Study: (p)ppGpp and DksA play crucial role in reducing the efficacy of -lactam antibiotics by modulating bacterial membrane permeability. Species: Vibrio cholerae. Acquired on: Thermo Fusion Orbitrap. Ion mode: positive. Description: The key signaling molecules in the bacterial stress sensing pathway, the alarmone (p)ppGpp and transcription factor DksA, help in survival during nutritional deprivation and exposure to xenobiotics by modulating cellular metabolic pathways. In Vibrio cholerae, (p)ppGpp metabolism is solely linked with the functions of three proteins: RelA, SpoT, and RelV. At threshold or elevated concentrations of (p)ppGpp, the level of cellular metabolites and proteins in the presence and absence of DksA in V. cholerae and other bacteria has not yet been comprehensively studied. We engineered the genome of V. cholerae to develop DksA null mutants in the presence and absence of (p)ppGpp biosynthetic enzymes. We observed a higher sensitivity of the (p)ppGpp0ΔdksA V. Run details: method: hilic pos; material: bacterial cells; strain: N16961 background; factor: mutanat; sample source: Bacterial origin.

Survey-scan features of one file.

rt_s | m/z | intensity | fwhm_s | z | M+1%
188 | 144.066 | 3.3e4 | 7 | - | -
188 | 415.101 | 2.8e4 | 18 | - | -
188 | 216.098 | 2.2e4 | 32 | - | -
188 | 127.073 | 2.2e4 | 18 | - | -
188 | 261.050 | 2.0e4 | 12 | - | -
188 | 152.005 | 2.0e4 | 19 | - | -
188 | 133.072 | 2.0e4 | 19 | - | -
188 | 187.962 | 1.8e4 | 14 | - | -
188 | 328.900 | 1.5e4 | 14 | - | -
188 | 228.098 | 1.4e4 | 19 | - | -
188 | 370.136 | 1.1e4 | 9 | - | -
188 | 534.291 | 1.1e4 | 40 | - | -
188 | 225.196 | 1.1e4 | 219 | - | -
188 | 169.134 | 9.4e3 | 60 | - | -
188 | 480.280 | 8.0e3 | 129 | - | -
188 | 221.138 | 6.9e3 | 33 | - | -
188 | 502.243 | 6.5e3 | 21 | - | -
190 | 498.329 | 7.3e4 | 7 | - | -
190 | 231.245 | 5.4e4 | 7 | - | -
190 | 134.033 | 3.7e4 | 19 | - | -
190 | 228.232 | 3.4e4 | 11 | - | -
190 | 353.222 | 3.2e4 | 173 | - | -
190 | 139.915 | 1.9e4 | 12 | - | -
190 | 242.139 | 1.7e4 | 42 | - | -
190 | 256.264 | 1.3e4 | 25 | - | -
190 | 758.222 | 1.2e4 | 25 | 1 | 53
190 | 175.133 | 1.2e4 | 228 | - | -
190 | 255.243 | 9.8e3 | 32 | - | -
190 | 284.295 | 9.3e3 | 19 | - | -
190 | 413.217 | 8.4e3 | 145 | - | -
190 | 685.204 | 8.1e3 | 28 | - | -
190 | 306.243 | 7.1e3 | 70 | - | -
190 | 215.125 | 6.6e3 | 23 | - | -
192 | 192.175 | 4.3e4 | 5 | - | -
192 | 234.917 | 2.6e4 | 12 | - | -
192 | 445.951 | 2.3e4 | 7 | - | -
192 | 318.300 | 2.2e4 | 9 | - | -
192 | 528.841 | 2.0e4 | 7 | - | -
192 | 170.104 | 2.0e4 | 21 | - | -
192 | 470.298 | 1.8e4 | 14 | - | -
192 | 286.238 | 1.3e4 | 9 | - | -
192 | 218.211 | 1.3e4 | 11 | - | -
192 | 454.909 | 1.2e4 | 7 | - | -
192 | 456.906 | 1.1e4 | 16 | - | -
192 | 532.837 | 8.9e3 | 14 | - | -
192 | 132.066 | 6.2e3 | 24 | - | -
193 | 418.087 | 5.0e4 | 11 | 1 | 21
193 | 418.932 | 4.8e4 | 23 | - | -
193 | 365.003 | 4.7e4 | 39 | - | -
193 | 407.995 | 3.0e4 | 39 | - | -
193 | 420.930 | 2.5e4 | 9 | - | -
193 | 530.839 | 2.3e4 | 7 | - | -
193 | 514.865 | 2.1e4 | 11 | - | -
193 | 367.000 | 1.9e4 | 40 | - | -
193 | 302.233 | 1.7e4 | 30 | - | -
193 | 798.920 | 1.7e4 | 19 | - | -
193 | 276.254 | 1.4e4 | 19 | - | -
193 | 796.922 | 1.3e4 | 33 | - | -
193 | 137.133 | 1.0e4 | 37 | - | -
195 | 724.987 | 5.8e4 | 33 | - | -
195 | 329.026 | 3.3e4 | 37 | - | -
195 | 385.343 | 1.9e4 | 11 | - | -
195 | 381.128 | 1.9e4 | 11 | - | -
195 | 346.998 | 1.8e4 | 37 | - | -
195 | 402.113 | 1.4e4 | 11 | - | -
195 | 134.063 | 6.2e3 | 18 | - | -
197 | 348.311 | 2.7e4 | 7 | - | -
197 | 378.116 | 2.7e4 | 9 | - | -
197 | 346.003 | 1.6e4 | 35 | - | -
197 | 782.946 | 8.9e3 | 19 | - | -
197 | 266.054 | 8.2e3 | 19 | - | -
197 | 328.223 | 7.6e3 | 14 | - | -
197 | 144.138 | 5.7e3 | 21 | - | -
199 | 309.048 | 6.4e4 | 31 | - | -
199 | 650.061 | 2.4e4 | 33 | - | -
199 | 993.068 | 1.9e4 | 24 | - | -
199 | 726.984 | 1.6e4 | 26 | - | -
199 | 292.067 | 9.1e3 | 30 | - | -
199 | 293.175 | 6.7e3 | 18 | - | -
199 | 255.072 | 6.1e3 | 30 | - | -
199 | 103.095 | 5.7e3 | 19 | - | -
200 | 171.149 | 8.3e4 | 46 | - | -
200 | 220.118 | 4.7e4 | 7 | - | -
200 | 901.164 | 2.7e4 | 24 | 1 | 36
200 | 288.119 | 2.4e4 | 28 | - | -
200 | 200.165 | 2.4e4 | 9 | - | -
200 | 289.054 | 1.6e4 | 26 | - | -
200 | 312.130 | 1.2e4 | 30 | - | -
200 | 921.136 | 8.4e3 | 28 | - | -
200 | 448.254 | 8.1e3 | 101 | - | -
200 | 301.078 | 7.6e3 | 14 | - | -
200 | 136.038 | 6.2e3 | 21 | - | -
202 | 441.333 | 9.5e4 | 12 | 1 | 31
202 | 722.990 | 6.2e4 | 33 | 1 | 35
202 | 313.125 | 3.6e4 | 33 | - | -
202 | 633.083 | 3.4e4 | 31 | 1 | 29
202 | 651.037 | 2.8e4 | 31 | 1 | 36
202 | 404.143 | 1.5e4 | 30 | - | -
202 | 676.076 | 1.2e4 | 30 | - | -
202 | 975.096 | 1.0e4 | 23 | - | -
202 | 844.209 | 7.8e3 | 14 | - | -
202 | 309.247 | 7.2e3 | 21 | - | -
204 | 224.078 | 7.1e4 | 26 | - | -
204 | 74.060 | 6.8e4 | 12 | - | -
204 | 597.107 | 5.9e4 | 33 | 1 | 22
204 | 325.125 | 3.4e4 | 31 | - | -
204 | 709.013 | 2.4e4 | 35 | - | -
204 | 496.179 | 2.1e4 | 14 | - | -
204 | 477.309 | 1.6e4 | 9 | - | -
204 | 652.058 | 1.3e4 | 24 | - | -
204 | 977.094 | 1.1e4 | 16 | - | -
204 | 434.313 | 1.1e4 | 16 | - | -
204 | 368.241 | 9.2e3 | 21 | - | -
204 | 253.057 | 8.2e3 | 23 | - | -
204 | 762.943 | 7.3e3 | 19 | - | -
204 | 509.235 | 6.9e3 | 10 | - | -
204 | 405.127 | 6.7e3 | 23 | - | -
206 | 560.155 | 5.2e4 | 30 | 1 | 24
206 | 306.032 | 2.3e4 | 30 | - | -
206 | 359.229 | 1.5e4 | 10 | - | -
206 | 202.348 | 1.2e4 | 21 | - | -
206 | 384.972 | 8.9e3 | 35 | - | -
207 | 649.057 | 1.1e5 | 33 | - | -
207 | 707.016 | 3.3e4 | 33 | - | -
207 | 262.034 | 2.1e4 | 33 | - | -
207 | 635.063 | 1.8e4 | 28 | - | -
207 | 991.071 | 1.6e4 | 21 | - | -
207 | 554.167 | 9.0e3 | 28 | - | -
207 | 172.153 | 8.5e3 | 58 | - | -
207 | 115.075 | 8.0e3 | 165 | - | -
207 | 307.360 | 7.2e3 | 24 | - | -
209 | 917.138 | 1.0e5 | 30 | 1 | 38
209 | 271.092 | 7.5e4 | 31 | - | -
209 | 292.073 | 5.7e4 | 35 | - | -
209 | 651.055 | 4.8e4 | 33 | - | -
209 | 284.099 | 3.9e4 | 31 | 1 | 17
209 | 591.120 | 3.5e4 | 28 | 1 | 24
209 | 577.132 | 3.0e4 | 24 | - | -
209 | 615.078 | 1.9e4 | 28 | - | -
209 | 136.953 | 1.9e4 | 9 | - | -
209 | 137.140 | 1.7e4 | 24 | - | -
209 | 865.188 | 1.6e4 | 28 | - | -
209 | 201.419 | 1.4e4 | 12 | - | -
209 | 306.730 | 9.2e3 | 21 | - | -
209 | 750.009 | 8.0e3 | 16 | - | -
209 | 269.347 | 8.0e3 | 19 | - | -
209 | 118.123 | 7.6e3 | 17 | - | -
209 | 530.115 | 7.0e3 | 19 | - | -
209 | 401.130 | 6.4e3 | 23 | - | -
211 | 539.175 | 1.0e5 | 30 | - | -
211 | 328.144 | 1.0e5 | 31 | - | -
211 | 195.113 | 7.5e4 | 9 | - | -
211 | 535.153 | 4.4e4 | 28 | 1 | 25
211 | 266.088 | 4.3e4 | 30 | 1 | 14
211 | 492.159 | 1.7e4 | 24 | 1 | 29
211 | 306.977 | 1.4e4 | 30 | - | -
211 | 367.056 | 1.2e4 | 26 | - | -
211 | 324.042 | 1.0e4 | 28 | - | -
211 | 566.195 | 7.8e3 | 17 | - | -
211 | 342.177 | 6.4e3 | 30 | - | -
211 | 317.182 | 6.1e3 | 26 | - | -
211 | 499.003 | 5.8e3 | 9 | - | -
211 | 84.081 | 5.4e3 | 21 | - | -
211 | 839.289 | 5.4e3 | 19 | - | -
213 | 234.178 | 4.2e4 | 341 | - | -
213 | 137.027 | 3.5e4 | 21 | - | -
213 | 202.144 | 3.1e4 | 21 | - | -
213 | 83.061 | 2.4e4 | 292 | - | -
213 | 390.162 | 2.3e4 | 28 | - | -
213 | 269.033 | 1.4e4 | 28 | - | -
213 | 684.203 | 1.4e4 | 97 | - | -
213 | 514.324 | 1.2e4 | 5 | - | -
213 | 282.083 | 1.1e4 | 30 | - | -
213 | 759.222 | 9.4e3 | 71 | - | -
213 | 992.073 | 7.2e3 | 21 | - | -
213 | 284.295 | 7.0e3 | 10 | - | -
213 | 323.299 | 6.9e3 | 62 | - | -
213 | 711.011 | 6.8e3 | 19 | - | -
213 | 237.062 | 6.4e3 | 24 | - | -
214 | 843.205 | 1.7e4 | 26 | - | -
214 | 307.108 | 1.5e4 | 17 | - | -
214 | 635.081 | 1.4e4 | 24 | - | -
214 | 283.067 | 1.3e4 | 28 | - | -
214 | 310.039 | 1.3e4 | 31 | - | -
214 | 187.126 | 7.2e3 | 173 | - | -
214 | 370.172 | 6.1e3 | 10 | - | -
216 | 439.330 | 1.1e5 | 9 | 1 | 23
216 | 102.091 | 6.7e4 | 33 | - | -
216 | 553.164 | 4.7e4 | 26 | - | -
216 | 158.154 | 4.4e4 | 26 | - | -
216 | 573.109 | 3.7e4 | 28 | 1 | 32
216 | 137.065 | 3.5e4 | 14 | - | -
216 | 110.035 | 3.5e4 | 28 | - | -
216 | 137.026 | 3.1e4 | 30 | - | -
216 | 235.154 | 2.7e4 | 148 | - | -
216 | 881.161 | 2.6e4 | 28 | 1 | 29
216 | 536.185 | 2.4e4 | 12 | - | -
216 | 304.044 | 1.6e4 | 30 | - | -
216 | 451.143 | 1.5e4 | 14 | - | -
216 | 296.210 | 1.4e4 | 23 | - | -
216 | 310.051 | 1.1e4 | 26 | - | -
216 | 203.086 | 9.6e3 | 49 | - | -
216 | 664.491 | 7.6e3 | 71 | - | -
216 | 314.129 | 7.0e3 | 24 | - | -
218 | 203.177 | 7.7e4 | 17 | - | -
218 | 136.621 | 2.8e4 | 19 | - | -
218 | 137.473 | 2.8e4 | 19 | - | -
218 | 202.946 | 2.4e4 | 24 | - | -
218 | 119.035 | 2.3e4 | 30 | - | -
218 | 203.081 | 1.9e4 | 28 | - | -
218 | 540.177 | 1.7e4 | 26 | - | -
218 | 590.136 | 1.6e4 | 30 | - | -
218 | 497.236 | 9.3e3 | 26 | - | -
218 | 299.118 | 8.1e3 | 30 | - | -
218 | 314.217 | 7.1e3 | 106 | - | -
218 | 572.125 | 7.1e3 | 26 | - | -
218 | 329.146 | 7.0e3 | 26 | - | -
218 | 159.028 | 6.9e3 | 28 | - | -
218 | 617.196 | 6.2e3 | 26 | - | -
220 | 322.055 | 3.1e4 | 33 | - | -
220 | 137.066 | 2.4e4 | 26 | - | -
220 | 328.138 | 2.2e4 | 31 | - | -
220 | 157.122 | 2.2e4 | 355 | - | -
220 | 534.169 | 2.1e4 | 28 | - | -
220 | 267.919 | 1.9e4 | 16 | - | -
220 | 308.478 | 1.9e4 | 17 | - | -
220 | 270.265 | 1.9e4 | 16 | - | -
220 | 305.620 | 1.8e4 | 17 | - | -
220 | 374.229 | 1.2e4 | 19 | - | -
220 | 421.134 | 1.1e4 | 12 | - | -
220 | 269.037 | 9.2e3 | 10 | - | -
220 | 292.220 | 8.8e3 | 214 | - | -
220 | 136.950 | 8.2e3 | 28 | - | -
220 | 300.202 | 7.7e3 | 87 | - | -
220 | 90.055 | 6.8e3 | 71 | - | -
220 | 418.122 | 6.8e3 | 11 | - | -
220 | 786.129 | 6.0e3 | 9 | - | -
221 | 233.150 | 9.1e4 | 12 | 1 | 10
221 | 800.107 | 7.5e4 | 12 | 1 | 32
221 | 442.119 | 5.0e4 | 16 | 1 | 19
221 | 574.141 | 2.0e4 | 16 | - | -
221 | 423.149 | 1.2e4 | 9 | - | -
221 | 688.218 | 8.4e3 | 9 | - | -
221 | 760.219 | 6.4e3 | 18 | - | -
221 | 436.132 | 5.6e3 | 7 | - | -
223 | 784.133 | 1.8e4 | 11 | - | -
223 | 591.982 | 1.2e4 | 11 | - | -
223 | 874.039 | 9.6e3 | 9 | - | -
223 | 166.072 | 8.3e3 | 30 | - | -
223 | 203.139 | 7.4e3 | 7 | - | -
223 | 314.092 | 7.0e3 | 28 | - | -
225 | 298.115 | 4.1e4 | 32 | - | -
225 | 532.026 | 2.7e4 | 14 | - | -
225 | 605.959 | 2.2e4 | 9 | - | -
225 | 607.956 | 2.1e4 | 11 | - | -
225 | 480.075 | 1.4e4 | 12 | - | -
225 | 683.075 | 1.3e4 | 9 | - | -
225 | 667.102 | 9.9e3 | 9 | - | -
225 | 402.958 | 7.5e3 | 9 | - | -
227 | 530.839 | 1.7e4 | 11 | - | -
227 | 589.985 | 1.4e4 | 11 | - | -
227 | 514.865 | 1.3e4 | 11 | - | -
227 | 512.868 | 1.3e4 | 9 | - | -
227 | 496.049 | 1.3e4 | 21 | - | -
227 | 528.841 | 1.2e4 | 12 | - | -
227 | 360.213 | 9.5e3 | 27 | - | -
227 | 681.888 | 9.4e3 | 7 | - | -
227 | 135.030 | 9.2e3 | 25 | - | -
227 | 534.023 | 9.2e3 | 11 | - | -
227 | 456.906 | 8.5e3 | 7 | - | -
227 | 664.458 | 7.6e3 | 64 | - | -
227 | 532.836 | 7.4e3 | 11 | - | -
227 | 516.052 | 6.4e3 | 11 | - | -
227 | 227.223 | 6.2e3 | 19 | - | -
228 | 385.343 | 3.3e4 | 11 | 1 | 21
228 | 184.047 | 2.4e4 | 23 | - | -
228 | 153.041 | 1.9e4 | 23 | - | -
228 | 336.071 | 1.4e4 | 32 | - | -
228 | 474.951 | 1.4e4 | 14 | - | -
228 | 611.185 | 7.5e3 | 41 | - | -
228 | 152.034 | 7.1e3 | 21 | - | -
228 | 262.180 | 5.8e3 | 32 | - | -
230 | 153.054 | 6.9e4 | 21 | - | -
230 | 183.063 | 6.3e4 | 25 | - | -
230 | 258.170 | 5.5e4 | 12 | 1 | 16
230 | 168.052 | 4.8e4 | 28 | - | -
230 | 566.044 | 1.1e4 | 12 | - | -
230 | 263.945 | 9.8e3 | 16 | - | -
230 | 308.058 | 9.0e3 | 18 | - | -
230 | 247.971 | 8.8e3 | 14 | - | -
230 | 199.206 | 5.4e3 | 12 | - | -
230 | 440.827 | 5.4e3 | 11 | - | -
232 | 227.968 | 1.0e5 | 18 | 1 | 6
232 | 303.106 | 9.3e4 | 18 | 1 | 11
232 | 411.810 | 3.0e4 | 18 | - | -
232 | 248.018 | 2.1e4 | 21 | - | -
232 | 210.062 | 2.0e4 | 25 | - | -
232 | 339.875 | 1.3e4 | 16 | - | -
232 | 399.831 | 1.1e4 | 14 | - | -
232 | 545.699 | 9.2e3 | 16 | - | -
232 | 286.176 | 8.2e3 | 46 | - | -
232 | 334.112 | 7.8e3 | 14 | - | -
232 | 81.045 | 7.1e3 | 127 | - | -
232 | 284.295 | 7.0e3 | 101 | - | -
232 | 166.036 | 6.7e3 | 23 | - | -
232 | 492.922 | 6.4e3 | 14 | - | -
232 | 152.080 | 5.9e3 | 12 | - | -
232 | 131.082 | 5.8e3 | 51 | - | -
234 | 210.110 | 4.7e4 | 21 | - | -
234 | 191.010 | 3.5e4 | 19 | - | -
234 | 211.995 | 3.4e4 | 16 | - | -
234 | 413.808 | 3.4e4 | 18 | - | -
234 | 325.088 | 3.3e4 | 14 | - | -
234 | 155.068 | 3.1e4 | 21 | - | -
234 | 488.927 | 2.5e4 | 16 | - | -
234 | 395.836 | 2.1e4 | 16 | - | -
234 | 490.924 | 2.0e4 | 16 | - | -
234 | 415.805 | 1.9e4 | 16 | - | -
234 | 472.953 | 1.6e4 | 12 | - | -
234 | 181.047 | 1.6e4 | 19 | - | -
234 | 219.003 | 1.5e4 | 18 | - | -
234 | 337.878 | 1.3e4 | 16 | - | -
234 | 414.995 | 1.2e4 | 12 | - | -
234 | 167.068 | 1.2e4 | 23 | - | -
234 | 457.109 | 1.1e4 | 18 | - | -
234 | 550.070 | 9.9e3 | 11 | - | -
234 | 306.117 | 9.5e3 | 11 | - | -
234 | 257.943 | 9.1e3 | 18 | - | -
234 | 320.288 | 8.6e3 | 163 | - | -
234 | 304.187 | 6.8e3 | 18 | - | -
234 | 543.702 | 6.5e3 | 12 | - | -
234 | 638.790 | 6.4e3 | 9 | - | -
234 | 221.018 | 6.3e3 | 16 | - | -
234 | 198.062 | 6.1e3 | 19 | - | -
234 | 635.605 | 5.8e3 | 9 | - | -
234 | 196.094 | 5.8e3 | 9 | - | -
234 | 129.102 | 5.8e3 | 32 | - | -
234 | 529.725 | 5.7e3 | 11 | - | -
235 | 268.104 | 1.1e5 | 34 | 1 | 10
235 | 397.834 | 2.3e4 | 18 | - | -
235 | 182.078 | 1.8e4 | 19 | - | -
235 | 156.052 | 1.4e4 | 25 | - | -
235 | 561.673 | 1.2e4 | 16 | - | -
235 | 547.696 | 1.2e4 | 12 | - | -
235 | 563.670 | 1.1e4 | 12 | - | -
235 | 140.057 | 9.6e3 | 25 | - | -
235 | 197.115 | 9.5e3 | 19 | - | -
235 | 154.061 | 8.4e3 | 23 | - | -
235 | 471.766 | 7.5e3 | 12 | - | -
235 | 364.897 | 6.7e3 | 11 | - | -
235 | 309.247 | 6.4e3 | 32 | - | -
235 | 637.603 | 5.8e3 | 12 | - | -
235 | 621.629 | 5.6e3 | 7 | - | -
235 | 362.974 | 5.6e3 | 20 | - | -
235 | 619.631 | 5.5e3 | 7 | - | -
237 | 154.084 | 2.5e4 | 27 | - | -
237 | 252.189 | 1.6e4 | 267 | - | -
237 | 379.993 | 9.3e3 | 18 | - | -
237 | 487.740 | 8.4e3 | 14 | - | -
237 | 113.046 | 6.1e3 | 11 | - | -
237 | 347.193 | 6.0e3 | 27 | - | -
237 | 180.063 | 5.4e3 | 21 | - | -
239 | 306.060 | 1.1e5 | 23 | 1 | 12
239 | 395.142 | 8.8e4 | 11 | 1 | 14
239 | 433.098 | 1.1e4 | 7 | - | -
239 | 290.086 | 1.0e4 | 21 | - | -
239 | 116.017 | 8.4e3 | 103 | - | -
239 | 100.076 | 6.9e3 | 64 | - | -
239 | 236.157 | 6.7e3 | 25 | - | -
239 | 333.177 | 6.7e3 | 12 | - | -
239 | 136.105 | 5.7e3 | 18 | - | -
239 | 207.159 | 5.5e3 | 64 | - | -
239 | 248.186 | 5.5e3 | 12 | - | -
239 | 427.378 | 5.4e3 | 57 | - | -
241 | 102.128 | 1.5e4 | 62 | - | -
241 | 817.714 | 1.1e4 | 41 | - | -
241 | 815.717 | 8.5e3 | 27 | - | -
241 | 882.500 | 8.1e3 | 21 | - | -
241 | 274.176 | 8.1e3 | 12 | - | -
241 | 354.226 | 7.9e3 | 87 | - | -
241 | 821.708 | 7.1e3 | 21 | - | -
241 | 885.458 | 6.1e3 | 20 | - | -
243 | 138.066 | 6.3e4 | 261 | - | -
243 | 254.967 | 1.4e4 | 30 | - | -
243 | 840.641 | 1.1e4 | 23 | - | -
243 | 845.596 | 7.4e3 | 23 | - | -
243 | 822.669 | 7.3e3 | 20 | - | -
243 | 151.116 | 6.9e3 | 20 | - | -
243 | 156.984 | 6.7e3 | 53 | - | -
243 | 836.646 | 6.5e3 | 30 | - | -
243 | 200.184 | 6.1e3 | 21 | - | -
243 | 115.050 | 5.9e3 | 16 | - | -
243 | 417.948 | 5.4e3 | 14 | - | -
244 | 264.755 | 2.4e4 | 43 | - | -
244 | 96.922 | 2.1e4 | 51 | - | -
244 | 318.720 | 2.1e4 | 41 | - | -
244 | 121.040 | 1.4e4 | 11 | - | -
244 | 347.736 | 1.0e4 | 35 | - | -
244 | 861.570 | 9.1e3 | 30 | - | -
244 | 863.567 | 7.8e3 | 7 | - | -
